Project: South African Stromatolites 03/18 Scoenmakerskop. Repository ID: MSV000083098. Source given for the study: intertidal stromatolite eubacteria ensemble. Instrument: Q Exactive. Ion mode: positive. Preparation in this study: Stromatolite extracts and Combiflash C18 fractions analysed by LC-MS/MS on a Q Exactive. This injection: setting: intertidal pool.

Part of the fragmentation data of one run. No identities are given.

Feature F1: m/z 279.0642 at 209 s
120.8887 -> 0.02 / 142.9388 -> 0.62 / 149.0238 -> 0.03 / 279.0642 -> 1.00

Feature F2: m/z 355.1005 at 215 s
120.9264 -> 0.02 / 138.9370 -> 0.02 / 154.9322 -> 0.01 / 156.9479 -> 0.02 / 172.9427 -> 0.02 / 190.9534 -> 0.02 / 193.0897 -> 0.04 / 209.0850 -> 0.06 / 211.1008 -> 0.62 / 227.0961 -> 0.02 / 229.1113 -> 0.14 / 234.1160 -> 0.02 / 252.1274 -> 0.01 / 273.0463 -> 0.09 / 291.0575 -> 1.00 / 309.0681 -> 0.37 / 314.0735 -> 0.07 / 332.0850 -> 0.02

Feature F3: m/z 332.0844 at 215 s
105.0336 -> 0.07 / 149.0599 -> 1.00 / 209.0833 -> 0.06 / 211.1007 -> 0.47 / 229.1122 -> 0.11 / 273.0448 -> 0.05 / 291.0573 -> 0.58 / 309.0681 -> 0.24 / 332.0875 -> 0.04

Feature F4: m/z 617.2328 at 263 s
143.0014 -> 0.04 / 180.0866 -> 0.08 / 182.9963 -> 0.04 / 201.0072 -> 0.08 / 240.9689 -> 0.04 / 264.9686 -> 0.10 / 280.2281 -> 0.03 / 282.9800 -> 0.28 / 300.9908 -> 0.13 / 312.0634 -> 0.10 / 317.1787 -> 0.37 / 335.1904 -> 0.08 / 347.0453 -> 0.03 / 391.2189 -> 0.03 / 412.9663 -> 0.03 / 515.0764 -> 0.04 / 599.2233 -> 0.05 / 617.2314 -> 1.00

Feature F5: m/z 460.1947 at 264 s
119.0856 -> 0.07 / 135.0803 -> 0.02 / 337.1117 -> 0.03 / 355.1258 -> 0.01 / 373.1357 -> 0.14 / 391.1466 -> 1.00 / 396.1541 -> 0.04 / 409.1575 -> 0.16 / 414.1628 -> 0.19 / 437.1784 -> 0.02

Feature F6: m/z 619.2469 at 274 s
84.9602 -> 0.03 / 98.9753 -> 0.04 / 143.0017 -> 0.05 / 144.9809 -> 0.04 / 161.0121 -> 0.06 / 180.0869 -> 0.05 / 182.9969 -> 0.06 / 201.0074 -> 0.07 / 240.9686 -> 0.04 / 246.9597 -> 0.05 / 264.9685 -> 0.13 / 282.9798 -> 0.27 / 300.9913 -> 0.11 / 319.1951 -> 0.15 / 337.2050 -> 0.19 / 393.2323 -> 0.05 / 559.2242 -> 0.04 / 619.2466 -> 1.00

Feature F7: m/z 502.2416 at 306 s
277.0050 -> 0.01 / 379.1591 -> 0.05 / 397.1703 -> 0.05 / 415.1828 -> 0.41 / 433.1938 -> 1.00 / 438.1992 -> 0.06 / 451.2041 -> 0.18 / 456.2095 -> 0.15 / 479.2292 -> 0.01

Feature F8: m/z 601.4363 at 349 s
311.1897 -> 0.07 / 313.2047 -> 0.04 / 325.2052 -> 0.15 / 327.2208 -> 0.22 / 337.2048 -> 0.07 / 339.2205 -> 0.19 / 343.2161 -> 0.07 / 355.2160 -> 0.04 / 379.2546 -> 0.04 / 381.2671 -> 0.04 / 393.2679 -> 0.08 / 517.3917 -> 0.07 / 519.4065 -> 0.04 / 535.4026 -> 0.10 / 537.4191 -> 0.09 / 553.4144 -> 0.25 / 555.4301 -> 1.00 / 601.4371 -> 0.11

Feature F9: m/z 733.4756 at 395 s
91.9032 -> 0.08 / 100.8593 -> 0.05 / 303.1799 -> 0.06 / 419.3167 -> 0.06 / 421.3363 -> 0.12 / 435.3536 -> 0.49 / 437.3290 -> 0.35 / 439.3442 -> 0.08 / 449.3672 -> 0.10 / 451.3462 -> 0.27 / 453.3602 -> 0.10 / 455.3388 -> 0.07 / 463.3837 -> 0.12 / 465.3651 -> 0.13 / 479.3776 -> 0.08 / 493.3920 -> 0.07 / 525.4202 -> 0.56 / 687.4740 -> 1.00

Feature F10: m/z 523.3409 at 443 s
91.1311 -> 0.02 / 115.7368 -> 0.02 / 142.9388 -> 0.69 / 523.3413 -> 1.00

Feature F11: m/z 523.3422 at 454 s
91.9063 -> 0.02 / 109.1283 -> 0.02 / 112.1309 -> 0.01 / 142.9388 -> 0.68 / 523.3412 -> 1.00

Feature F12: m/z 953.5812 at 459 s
85.0286 -> 0.06 / 87.0829 -> 0.04 / 97.0284 -> 0.05 / 229.9094 -> 0.04 / 241.0840 -> 0.05 / 313.2730 -> 0.04 / 405.1378 -> 0.06 / 424.6780 -> 0.04 / 436.1785 -> 0.05 / 484.7330 -> 0.04 / 497.3073 -> 0.06 / 525.3906 -> 0.04 / 529.4252 -> 0.04 / 529.7260 -> 0.04 / 659.3673 -> 0.12 / 697.3367 -> 0.10 / 737.0680 -> 0.05 / 953.5822 -> 1.00

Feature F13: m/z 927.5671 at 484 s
81.0700 -> 0.11 / 85.0287 -> 0.06 / 91.9006 -> 0.07 / 91.9060 -> 0.12 / 95.0855 -> 0.08 / 97.0283 -> 0.06 / 109.1011 -> 0.06 / 127.0388 -> 0.06 / 133.1018 -> 0.07 / 248.2827 -> 0.06 / 269.0436 -> 0.06 / 289.2904 -> 0.06 / 321.7125 -> 0.06 / 365.9848 -> 0.07 / 497.3028 -> 0.06 / 628.3256 -> 0.06 / 659.3635 -> 0.20 / 927.5676 -> 1.00

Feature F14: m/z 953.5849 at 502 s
81.0701 -> 0.06 / 85.0287 -> 0.06 / 91.9037 -> 0.10 / 93.0701 -> 0.06 / 95.0857 -> 0.05 / 97.0287 -> 0.04 / 107.0856 -> 0.05 / 109.1016 -> 0.05 / 135.1169 -> 0.07 / 307.2290 -> 0.05 / 309.2429 -> 0.14 / 310.2468 -> 0.08 / 405.1389 -> 0.05 / 495.2931 -> 0.06 / 516.4171 -> 0.04 / 657.3465 -> 0.12 / 807.3875 -> 0.04 / 953.5805 -> 1.00

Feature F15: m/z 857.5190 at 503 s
91.9037 -> 0.07 / 95.0859 -> 0.04 / 97.0283 -> 0.06 / 149.1331 -> 0.05 / 152.9148 -> 0.06 / 171.9495 -> 0.04 / 206.8432 -> 0.05 / 226.9536 -> 0.06 / 319.2260 -> 0.05 / 469.2737 -> 0.06 / 603.3029 -> 0.06 / 629.3144 -> 0.10 / 631.3372 -> 0.11 / 631.4892 -> 0.15 / 809.7013 -> 0.06 / 857.5240 -> 1.00

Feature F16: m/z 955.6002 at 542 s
81.0702 -> 0.10 / 85.0286 -> 0.10 / 93.0698 -> 0.10 / 95.0857 -> 0.19 / 111.8449 -> 0.07 / 127.0390 -> 0.08 / 142.8173 -> 0.07 / 145.1019 -> 0.10 / 243.2118 -> 0.07 / 311.2579 -> 0.13 / 312.2600 -> 0.17 / 335.2589 -> 0.21 / 336.2607 -> 0.14 / 532.1847 -> 0.07 / 537.3033 -> 0.08 / 659.3595 -> 0.21 / 793.5314 -> 0.08 / 955.5964 -> 1.00

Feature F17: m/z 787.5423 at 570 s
88.0371 -> 0.05 / 91.9042 -> 0.15 / 253.2419 -> 0.06 / 525.3138 -> 0.13 / 671.4973 -> 0.07 / 787.5443 -> 1.00

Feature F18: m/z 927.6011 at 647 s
258.7495 -> 0.04 / 347.0940 -> 0.06 / 350.3805 -> 0.05 / 366.2546 -> 0.04 / 405.1372 -> 0.06 / 540.2075 -> 0.05 / 541.2137 -> 0.04 / 649.2604 -> 0.07 / 659.3581 -> 0.13 / 671.3630 -> 0.07 / 673.3713 -> 0.06 / 678.6713 -> 0.05 / 679.6791 -> 0.16 / 927.6042 -> 1.00

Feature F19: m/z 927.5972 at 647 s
189.2451 -> 0.05 / 219.2345 -> 0.07 / 405.1383 -> 0.07 / 489.9084 -> 0.06 / 497.3136 -> 0.05 / 540.2057 -> 0.07 / 649.2615 -> 0.13 / 657.3478 -> 0.08 / 659.3621 -> 0.10 / 679.6793 -> 0.23 / 697.6849 -> 0.07 / 726.3342 -> 0.06 / 927.6014 -> 1.00

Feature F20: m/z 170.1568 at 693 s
111.1170 -> 0.19 / 128.1436 -> 1.00 / 170.1542 -> 0.76

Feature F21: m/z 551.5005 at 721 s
97.0831 -> 0.02 / 129.1023 -> 0.09 / 242.9043 -> 0.02 / 551.5013 -> 1.00

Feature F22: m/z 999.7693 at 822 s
91.9044 -> 0.12 / 181.1492 -> 0.06 / 208.1928 -> 0.06 / 225.0012 -> 0.07 / 678.8400 -> 0.07 / 837.7105 -> 0.12 / 999.7685 -> 1.00

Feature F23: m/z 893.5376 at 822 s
91.9031 -> 0.06 / 210.2238 -> 0.03 / 270.9864 -> 0.13 / 286.9826 -> 0.04 / 327.2293 -> 0.04 / 329.0270 -> 0.22 / 531.4059 -> 0.03 / 583.2518 -> 0.05 / 608.8741 -> 0.03 / 609.2698 -> 0.20 / 611.2825 -> 0.31 / 647.0483 -> 0.03 / 702.7660 -> 0.04 / 893.5403 -> 1.00

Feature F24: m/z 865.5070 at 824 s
149.0216 -> 0.01 / 158.9646 -> 0.02 / 198.9654 -> 0.02 / 212.1747 -> 0.01 / 270.9865 -> 0.13 / 274.8064 -> 0.01 / 276.8343 -> 0.01 / 286.9834 -> 0.01 / 288.9956 -> 0.03 / 301.2120 -> 0.04 / 327.2280 -> 0.03 / 329.0283 -> 0.16 / 339.2908 -> 0.02 / 366.3056 -> 0.02 / 583.2528 -> 0.36 / 604.5419 -> 0.02 / 609.2667 -> 0.21 / 865.5076 -> 1.00
